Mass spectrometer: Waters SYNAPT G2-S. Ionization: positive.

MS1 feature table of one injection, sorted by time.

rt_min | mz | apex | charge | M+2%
2.95 | 262.106 | 5.0e3 | - | -
2.95 | 427.194 | 4.3e3 | - | -
2.95 | 307.116 | 3.7e3 | - | -
2.95 | 359.132 | 3.2e3 | - | -
2.95 | 281.137 | 3.0e3 | - | -
2.95 | 111.081 | 2.8e3 | - | -
3.01 | 483.147 | 1.1e4 | - | -
3.01 | 207.100 | 9.0e3 | - | -
3.01 | 302.142 | 8.0e3 | - | -
3.01 | 197.081 | 5.8e3 | - | -
3.09 | 521.235 | 1.5e4 | - | -
3.09 | 304.155 | 8.2e3 | - | -
3.09 | 209.080 | 5.4e3 | - | -
3.09 | 123.081 | 4.9e3 | - | -
3.09 | 469.168 | 3.3e3 | - | -
3.09 | 323.156 | 3.0e3 | - | -
3.14 | 191.071 | 8.4e3 | - | -
3.14 | 140.069 | 2.3e3 | - | -
3.14 | 265.144 | 2.2e3 | - | -
3.22 | 284.186 | 8.5e4 | - | -
3.22 | 387.163 | 3.1e4 | - | -
3.22 | 463.157 | 1.8e4 | - | -
3.22 | 291.131 | 1.1e4 | - | -
3.22 | 449.177 | 9.0e3 | - | -
3.22 | 311.148 | 7.4e3 | - | -
3.22 | 260.089 | 7.0e3 | - | -
3.22 | 225.111 | 6.4e3 | - | -
3.22 | 107.050 | 6.2e3 | - | -
3.22 | 247.133 | 5.8e3 | - | -
3.22 | 120.081 | 5.4e3 | - | -
3.22 | 287.125 | 4.9e3 | - | -
3.22 | 293.138 | 4.8e3 | - | -
3.22 | 269.150 | 4.7e3 | - | -
3.22 | 229.121 | 4.2e3 | - | -
3.22 | 187.112 | 2.4e3 | - | -
3.22 | 247.095 | 2.3e3 | - | -
3.28 | 130.066 | 6.9e3 | - | -
3.28 | 309.130 | 4.2e3 | - | -
3.28 | 471.220 | 3.1e3 | - | -
3.28 | 307.115 | 2.8e3 | - | -
3.36 | 346.222 | 4.1e4 | 1 | -
3.36 | 345.152 | 2.2e4 | 1 | -
3.36 | 473.199 | 5.1e3 | - | -
3.36 | 409.146 | 3.7e3 | - | -
3.36 | 305.187 | 2.5e3 | - | -
3.36 | 287.146 | 2.3e3 | - | -
3.42 | 269.135 | 4.8e3 | - | -
3.42 | 135.045 | 4.6e3 | - | -
3.48 | 221.079 | 2.4e4 | - | -
3.48 | 181.086 | 1.5e4 | - | -
3.48 | 332.243 | 8.3e3 | - | -
3.48 | 135.081 | 7.5e3 | - | -
3.48 | 411.198 | 6.6e3 | 1 | -
3.48 | 462.233 | 6.4e3 | 1 | -
3.48 | 316.211 | 5.8e3 | - | -
3.48 | 193.053 | 3.6e3 | - | -
3.48 | 450.179 | 2.5e3 | - | -
3.48 | 209.079 | 2.5e3 | - | -
3.56 | 385.146 | 2.0e4 | 1 | -
3.56 | 302.196 | 1.2e4 | - | -
3.56 | 130.051 | 9.3e3 | - | -
3.56 | 304.157 | 7.2e3 | - | -
3.56 | 209.116 | 7.1e3 | - | -
3.56 | 225.110 | 6.3e3 | - | -
3.56 | 129.066 | 4.6e3 | - | -
3.56 | 425.142 | 4.0e3 | - | -
3.56 | 367.136 | 4.0e3 | 1 | -
3.56 | 328.212 | 3.5e3 | - | -
3.56 | 423.163 | 3.1e3 | - | -
3.56 | 191.107 | 2.3e3 | - | -
3.62 | 170.061 | 3.6e5 | - | -
3.62 | 267.121 | 1.4e4 | - | -
3.62 | 115.055 | 1.4e4 | - | -
3.62 | 349.090 | 3.7e3 | - | -
3.62 | 471.220 | 2.4e3 | - | -
3.69 | 483.147 | 4.4e4 | 1 | 4
3.69 | 130.066 | 2.2e4 | - | -
3.69 | 307.115 | 6.2e3 | - | -
3.69 | 249.112 | 4.0e3 | - | -
3.69 | 231.101 | 3.0e3 | - | -
3.69 | 497.125 | 2.9e3 | - | -
3.69 | 165.055 | 2.4e3 | - | -
3.75 | 383.131 | 4.5e4 | 1 | -
3.75 | 274.201 | 8.5e3 | - | -
3.75 | 481.132 | 6.5e3 | - | -
3.75 | 387.161 | 5.7e3 | 1 | -
3.75 | 207.101 | 5.0e3 | 1 | -
3.75 | 473.199 | 4.2e3 | - | -
3.75 | 414.060 | 2.7e3 | - | -
3.83 | 131.050 | 7.6e4 | - | -
3.83 | 103.055 | 4.2e4 | - | -
3.83 | 449.142 | 8.4e3 | - | -
3.83 | 118.066 | 5.2e3 | - | -
3.83 | 313.162 | 4.5e3 | - | -
3.83 | 193.122 | 3.0e3 | - | -
3.83 | 113.987 | 3.0e3 | - | -
3.89 | 425.144 | 3.9e3 | - | -
3.89 | 407.131 | 2.6e3 | - | -
3.95 | 185.116 | 4.1e3 | - | -
4.09 | 274.202 | 1.4e4 | - | -
4.16 | 239.140 | 9.4e3 | - | -
4.16 | 328.213 | 8.1e3 | - | -
4.16 | 397.148 | 5.8e3 | - | -
4.16 | 473.199 | 3.4e3 | - | -
4.16 | 265.105 | 3.2e3 | 1 | -
4.16 | 287.203 | 2.5e3 | - | -
4.16 | 209.049 | 2.4e3 | - | -
4.22 | 286.201 | 5.8e3 | - | -
4.22 | 409.146 | 4.5e3 | - | -
4.22 | 519.219 | 3.9e3 | - | -
4.30 | 369.152 | 1.8e6 | 1 | 2
4.30 | 293.147 | 4.4e5 | - | -
4.30 | 311.149 | 1.2e5 | - | -
4.30 | 135.117 | 3.3e4 | - | -
4.30 | 265.144 | 3.0e4 | - | -
4.30 | 385.123 | 2.9e4 | - | -
4.30 | 193.121 | 2.5e4 | - | -
4.30 | 107.086 | 2.2e4 | - | -
4.30 | 153.128 | 2.2e4 | - | -
4.30 | 193.062 | 2.1e4 | - | -
4.30 | 391.134 | 1.7e4 | 1 | -
4.30 | 400.081 | 1.6e4 | - | -
4.30 | 283.154 | 1.3e4 | - | -
4.30 | 275.128 | 1.1e4 | - | -
4.30 | 295.152 | 7.3e3 | - | -
4.30 | 231.138 | 6.0e3 | - | -
4.30 | 249.149 | 5.1e3 | - | -
4.30 | 118.066 | 4.7e3 | - | -
4.30 | 310.086 | 4.5e3 | - | -
4.30 | 105.071 | 4.3e3 | - | -
4.30 | 123.081 | 4.0e3 | - | -
4.30 | 219.139 | 3.9e3 | - | -
4.30 | 403.090 | 3.8e3 | - | -
4.30 | 431.122 | 3.7e3 | - | -
4.30 | 505.241 | 3.5e3 | - | -
4.30 | 163.113 | 3.4e3 | - | -
4.30 | 223.133 | 3.3e3 | - | -
4.30 | 199.022 | 3.3e3 | - | -
4.30 | 199.076 | 3.2e3 | - | -
4.30 | 303.195 | 2.8e3 | - | -
4.30 | 147.117 | 2.6e3 | - | -
4.30 | 143.086 | 2.4e3 | - | -
4.30 | 205.123 | 2.4e3 | - | -
4.30 | 145.102 | 2.4e3 | - | -
4.30 | 263.067 | 2.3e3 | - | -
4.36 | 271.165 | 1.4e5 | - | -
4.36 | 429.173 | 1.0e5 | - | -
4.36 | 130.066 | 5.7e4 | - | -
4.36 | 130.050 | 2.8e4 | 1 | -
4.36 | 254.139 | 1.8e4 | - | -
4.36 | 147.077 | 1.5e4 | - | -
4.36 | 125.097 | 1.4e4 | - | -
4.36 | 129.067 | 1.4e4 | - | -
4.36 | 315.129 | 1.1e4 | - | -
4.36 | 203.109 | 6.2e3 | - | -
4.36 | 280.087 | 4.9e3 | - | -
4.36 | 253.155 | 4.7e3 | - | -
4.36 | 265.123 | 4.6e3 | - | -
4.36 | 185.024 | 4.6e3 | - | -
4.36 | 149.133 | 4.5e3 | - | -
4.36 | 267.121 | 4.3e3 | - | -
4.36 | 370.083 | 3.7e3 | - | -
4.36 | 195.138 | 2.5e3 | - | -
4.42 | 199.094 | 9.3e3 | - | -
4.42 | 223.073 | 6.3e3 | - | -
4.42 | 253.142 | 5.4e3 | - | -
4.42 | 449.140 | 2.6e3 | - | -
4.50 | 328.212 | 6.2e3 | - | -
4.56 | 369.152 | 7.3e5 | 1 | -
4.56 | 311.149 | 3.4e4 | 1 | -
4.56 | 193.062 | 2.9e4 | - | -
4.56 | 391.133 | 2.0e4 | - | -
4.56 | 184.057 | 1.5e4 | - | -
4.56 | 193.121 | 1.4e4 | - | -
4.56 | 135.117 | 1.4e4 | - | -
4.56 | 400.081 | 1.2e4 | - | -
4.56 | 107.086 | 1.1e4 | - | -
4.56 | 153.128 | 8.5e3 | - | -
4.56 | 247.133 | 7.5e3 | - | -
4.56 | 431.123 | 5.9e3 | - | -
4.56 | 172.977 | 4.2e3 | - | -
4.56 | 161.060 | 2.8e3 | - | -
4.56 | 382.072 | 2.3e3 | - | -
4.64 | 379.099 | 3.9e3 | - | -
4.69 | 330.228 | 4.8e4 | - | -
4.69 | 291.120 | 2.8e3 | - | -
4.69 | 411.162 | 2.3e3 | - | -
4.83 | 369.152 | 4.3e4 | 1 | -
4.83 | 193.121 | 3.4e3 | - | -
4.83 | 165.091 | 2.6e3 | - | -
4.89 | 537.231 | 3.4e3 | - | -
4.97 | 385.148 | 2.6e3 | - | -
5.02 | 286.202 | 7.6e5 | - | -
5.02 | 267.121 | 4.0e4 | - | -
5.02 | 303.087 | 3.9e4 | 1 | -
5.02 | 227.128 | 2.7e4 | - | -
5.02 | 449.178 | 1.1e4 | - | -
5.02 | 180.102 | 4.5e3 | - | -
5.02 | 209.118 | 4.1e3 | - | -
5.02 | 308.184 | 3.9e3 | - | -
